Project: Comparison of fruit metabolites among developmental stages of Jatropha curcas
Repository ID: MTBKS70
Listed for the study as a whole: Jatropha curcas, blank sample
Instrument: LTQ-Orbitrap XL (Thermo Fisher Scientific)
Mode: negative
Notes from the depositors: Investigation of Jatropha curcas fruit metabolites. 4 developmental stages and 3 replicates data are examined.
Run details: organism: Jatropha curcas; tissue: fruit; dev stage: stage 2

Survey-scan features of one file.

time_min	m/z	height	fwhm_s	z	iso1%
48.79	719.192	2.1e5	261	-	-
48.79	1141.493	1.7e5	28	1	56
48.79	1027.764	1.3e5	28	-	-
48.88	954.749	2.5e5	23	-	-
48.94	1385.607	1.5e5	23	1	63
49.29	866.298	1.0e5	115	-	-
49.35	1049.287	2.8e5	219	-	-
49.35	1320.650	1.5e5	44	-	-
49.38	279.163	1.2e5	18	-	-
49.41	951.752	9.8e4	20	-	-
49.44	309.173	8.7e5	18	1	15
49.68	1450.792	1.3e5	116	-	-
49.79	953.746	3.9e5	27	1	75
49.79	1142.496	1.1e5	18	1	40
49.85	644.958	1.7e5	20	-	-
49.85	1027.764	1.6e5	27	1	95
50.09	389.245	4.8e5	9	1	23
50.15	704.566	5.1e5	85	-	-
50.27	441.279	1.0e5	29	-	-
50.30	439.282	3.6e5	25	-	-
50.30	1392.110	2.3e5	61	1	98
50.30	1363.066	1.9e5	45	1	54
50.30	751.538	1.5e5	16	-	-
50.30	433.235	1.4e5	16	-	-
50.30	745.500	1.1e5	50	-	-
50.33	555.283	5.4e5	21	1	23
50.33	689.570	2.3e5	18	1	53
50.33	678.396	2.2e5	12	1	31
50.33	322.122	1.8e5	240	-	-
50.33	641.570	1.1e5	16	-	-
50.36	304.112	4.2e5	38	1	14
50.36	453.269	2.9e5	14	1	19
50.36	449.311	2.2e5	11	1	22
50.36	763.603	1.8e5	14	-	-
50.36	752.415	1.2e5	14	1	53
50.36	549.256	1.2e5	16	-	-
50.36	724.555	1.0e5	55	-	-
50.36	416.088	1.0e5	18	-	-
50.36	505.373	1.0e5	12	-	-
50.39	222.956	5.8e5	217	1	10
50.39	164.950	5.7e5	29	-	-
50.39	442.924	3.0e5	21	1	15
50.39	300.998	1.1e5	20	-	-
50.39	477.324	9.9e4	16	-	-
50.42	739.526	1.2e5	117	-	-
50.42	441.931	1.2e5	20	-	-
50.45	513.301	1.8e5	30	-	-
50.45	1362.063	1.7e5	90	-	-
50.45	756.373	1.6e5	20	-	-
50.45	1394.115	1.0e5	38	1	55
50.60	866.298	1.0e5	128	-	-
50.66	963.499	1.4e5	224	-	-
50.87	1051.283	1.7e5	132	1	44
50.96	681.552	1.3e5	112	-	-
50.99	865.295	2.7e5	132	-	-
51.02	353.199	6.6e5	18	1	17
51.14	443.241	1.5e5	150	-	-
51.26	953.746	4.7e5	27	-	-
51.29	1027.764	2.3e5	31	1	76
51.32	1141.493	1.9e5	29	1	49
51.35	954.749	3.5e5	29	1	23
51.41	1058.481	1.1e5	9	-	-
51.47	325.183	2.2e5	54	-	-
51.59	397.258	1.9e5	22	-	-
51.80	826.587	1.6e5	209	-	-
51.83	723.552	2.9e5	142	-	-
51.83	581.298	2.2e5	42	-	-
51.86	1180.433	3.5e5	511	-	-
51.98	704.566	6.7e5	387	-	-
51.98	706.573	9.8e4	9	-	-
52.10	778.585	5.5e5	385	-	-
52.10	397.225	3.1e5	22	1	19
52.13	705.569	2.9e5	199	-	-
52.29	852.604	1.1e5	127	-	-
52.38	779.588	2.7e5	123	-	-
52.56	825.585	2.8e5	387	-	-
52.56	1035.835	1.3e5	169	-	-
52.56	866.536	1.3e5	257	1	26
52.62	937.554	5.9e5	319	-	-
52.62	1138.717	2.7e5	297	-	-
52.62	689.570	2.4e5	42	1	49
52.62	513.301	1.7e5	18	-	-
52.65	440.927	5.0e5	22	-	-
52.65	439.282	2.7e5	16	1	18
52.65	453.270	1.9e5	15	-	-
52.65	763.603	1.8e5	36	-	-
52.65	623.274	1.7e5	24	1	24
52.65	821.561	1.6e5	36	-	-
52.65	827.580	1.3e5	44	-	-
52.65	208.063	1.2e5	60	-	-
52.68	680.548	5.4e5	389	-	-
52.68	438.930	3.3e5	24	-	-
52.68	442.924	2.2e5	22	1	25
52.68	1009.577	1.5e5	104	-	-
52.68	1358.168	1.4e5	49	1	105
52.68	763.588	1.3e5	44	1	59
52.71	993.679	2.5e5	309	-	-
52.71	789.608	1.4e5	16	-	-
52.74	1285.152	9.8e4	40	1	51
52.83	1036.838	1.1e5	51	-	-
